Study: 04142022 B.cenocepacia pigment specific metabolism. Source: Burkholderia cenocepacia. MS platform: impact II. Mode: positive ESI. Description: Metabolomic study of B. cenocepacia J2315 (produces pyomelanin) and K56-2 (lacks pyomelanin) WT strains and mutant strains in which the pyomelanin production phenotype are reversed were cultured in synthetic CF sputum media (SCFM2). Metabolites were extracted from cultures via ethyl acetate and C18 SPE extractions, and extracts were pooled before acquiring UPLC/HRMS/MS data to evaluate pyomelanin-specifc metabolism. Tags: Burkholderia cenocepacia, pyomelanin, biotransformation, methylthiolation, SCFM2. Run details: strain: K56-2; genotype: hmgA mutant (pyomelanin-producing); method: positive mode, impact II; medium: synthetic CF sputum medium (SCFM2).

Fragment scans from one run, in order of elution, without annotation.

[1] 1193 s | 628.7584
strong (>30%): 628.7589 629.0941

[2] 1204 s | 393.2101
strong (>30%): 393.2097
weak (<5%): 144.1380

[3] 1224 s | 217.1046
strong (>30%): 173.0774 217.1045
medium (5-30%): 158.9652

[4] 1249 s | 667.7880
strong (>30%): 667.7855
medium (5-30%): 115.0861 622.0281
weak (<5%): 351.3003

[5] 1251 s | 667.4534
strong (>30%): 667.4519
medium (5-30%): 115.0863 622.0308
weak (<5%): 369.3129

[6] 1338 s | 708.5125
strong (>30%): 495.2654 496.2687 551.3284 663.4519 664.4549 708.5086
medium (5-30%): 439.2028 440.2051 552.3324 607.3890 608.3919 706.1462 706.4802 706.8155
weak (<5%): 497.2703 553.3355 665.4605

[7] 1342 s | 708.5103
strong (>30%): 495.2669 551.3293 663.4542 708.5114
medium (5-30%): 439.2047 440.2072 496.2708 497.2710 552.3318 607.3917 608.3951 664.4566 665.4626 706.1455 706.4807 706.8157
weak (<5%): 383.1400

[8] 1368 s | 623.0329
strong (>30%): 413.9761 477.9881 540.0045 623.0316
medium (5-30%): 289.9436 351.9591 393.9679 455.9888 475.9919 558.0182

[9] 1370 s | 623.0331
strong (>30%): 393.9705 477.9897 540.0033 623.0304
medium (5-30%): 413.9787 415.9739 455.9876 475.9924 558.0171

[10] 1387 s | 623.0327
strong (>30%): 393.9708 475.9930 477.9901 540.0060 623.0308
medium (5-30%): 269.9384 289.9417 290.9266 291.9375 331.9545 351.9594 353.9552 413.9749 415.9714 455.9874 457.9809 541.0062 558.0169

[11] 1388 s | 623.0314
strong (>30%): 393.9697 477.9904 540.0062 623.0306
medium (5-30%): 125.9916 269.9370 274.9314 289.9418 290.9268 291.9389 331.9520 351.9617 353.9549 413.9759 415.9714 455.9883 475.9951 558.0161

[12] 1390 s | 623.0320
strong (>30%): 393.9707 455.9883 475.9947 477.9887 540.0071 558.0190 623.0312
medium (5-30%): 125.9916 269.9385 289.9439 290.9278 291.9389 329.9568 331.9532 333.9494 351.9598 413.9779 415.9731

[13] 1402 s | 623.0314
strong (>30%): 393.9710 475.9941 477.9894 540.0056 623.0318
medium (5-30%): 125.9913 269.9378 287.9496 289.9440 290.9266 291.9384 331.9541 351.9604 413.9763 415.9727 455.9877 541.0071 558.0168

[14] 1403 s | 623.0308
strong (>30%): 331.9536 393.9713 455.9886 475.9934 477.9898 540.0063 558.0186 623.0325
medium (5-30%): 125.9913 269.9366 287.9465 289.9444 290.9267 333.9491 351.9598 353.9547 413.9764 415.9725

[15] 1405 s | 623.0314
strong (>30%): 393.9706 455.9875 475.9938 477.9894 540.0067 623.0320
medium (5-30%): 125.9913 269.9373 287.9475 289.9435 290.9282 311.9480 331.9540 351.9602 353.9565 413.9776 415.9728 558.0167

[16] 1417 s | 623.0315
strong (>30%): 393.9715 413.9790 455.9884 475.9950 477.9901 540.0068 558.0162 623.0307
medium (5-30%): 125.9913 269.9370 287.9474 289.9439 290.9284 291.9392 331.9536 351.9607 415.9734 541.0091

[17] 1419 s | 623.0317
strong (>30%): 393.9712 477.9897 540.0063 623.0310
medium (5-30%): 125.9920 269.9374 289.9442 290.9285 311.9484 331.9544 351.9600 413.9774 415.9747 455.9868 457.9837 475.9941 541.0075 558.0165

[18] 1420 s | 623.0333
strong (>30%): 393.9706 477.9897 540.0063 623.0320
medium (5-30%): 125.9907 269.9372 289.9439 290.9273 291.9391 329.9599 331.9534 351.9620 413.9774 415.9731 455.9885 475.9932 541.0101 558.0177

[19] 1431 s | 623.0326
strong (>30%): 393.9710 477.9900 540.0069 623.0314
medium (5-30%): 269.9363 289.9441 311.9473 331.9536 333.9511 351.9603 353.9559 413.9780 415.9724 455.9890 457.9831 475.9941 541.0104 558.0169

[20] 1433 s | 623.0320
strong (>30%): 331.9535 393.9703 413.9773 455.9883 475.9927 477.9906 540.0068 558.0189 623.0314
medium (5-30%): 125.9915 269.9374 289.9438 290.9272 291.9398 351.9595 415.9724 457.9815 541.0117

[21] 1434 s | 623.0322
strong (>30%): 393.9728 477.9893 540.0077 623.0319
medium (5-30%): 269.9363 289.9438 290.9273 291.9413 331.9547 351.9611 353.9564 413.9768 415.9734 455.9889 457.9859 475.9957 541.0111 558.0168

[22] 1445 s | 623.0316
strong (>30%): 331.9538 393.9713 455.9883 475.9930 477.9901 540.0067 623.0322
medium (5-30%): 125.9916 186.9632 269.9369 289.9434 290.9287 291.9382 351.9597 353.9567 413.9776 415.9726 558.0179

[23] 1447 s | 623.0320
strong (>30%): 393.9706 475.9942 477.9892 540.0060 558.0163 623.0316
medium (5-30%): 125.9917 269.9364 289.9438 290.9284 329.9593 331.9543 351.9607 353.9547 413.9761 415.9729 455.9868 541.0089

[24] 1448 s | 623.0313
strong (>30%): 331.9542 393.9729 413.9779 415.9732 455.9895 475.9973 477.9909 540.0073 558.0171 623.0334
medium (5-30%): 125.9910 269.9366 289.9435 290.9283 333.9499 351.9622 353.9543 457.9826

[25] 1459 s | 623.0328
strong (>30%): 331.9539 393.9720 413.9777 455.9893 475.9953 477.9912 540.0076 558.0178 623.0327
medium (5-30%): 125.9918 269.9386 289.9450 290.9295 291.9389 311.9462 333.9501 351.9613 415.9725

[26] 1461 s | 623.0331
strong (>30%): 331.9547 393.9714 413.9770 455.9884 475.9943 477.9907 540.0061 558.0189 623.0318
medium (5-30%): 125.9914 269.9383 289.9442 290.9285 291.9409 311.9468 351.9591 373.9667 415.9725

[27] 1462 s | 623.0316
strong (>30%): 393.9709 477.9895 540.0066 623.0317
medium (5-30%): 125.9919 269.9366 289.9427 291.9392 311.9472 329.9578 331.9553 351.9586 413.9764 415.9760 455.9890 475.9941 541.0106 558.0175
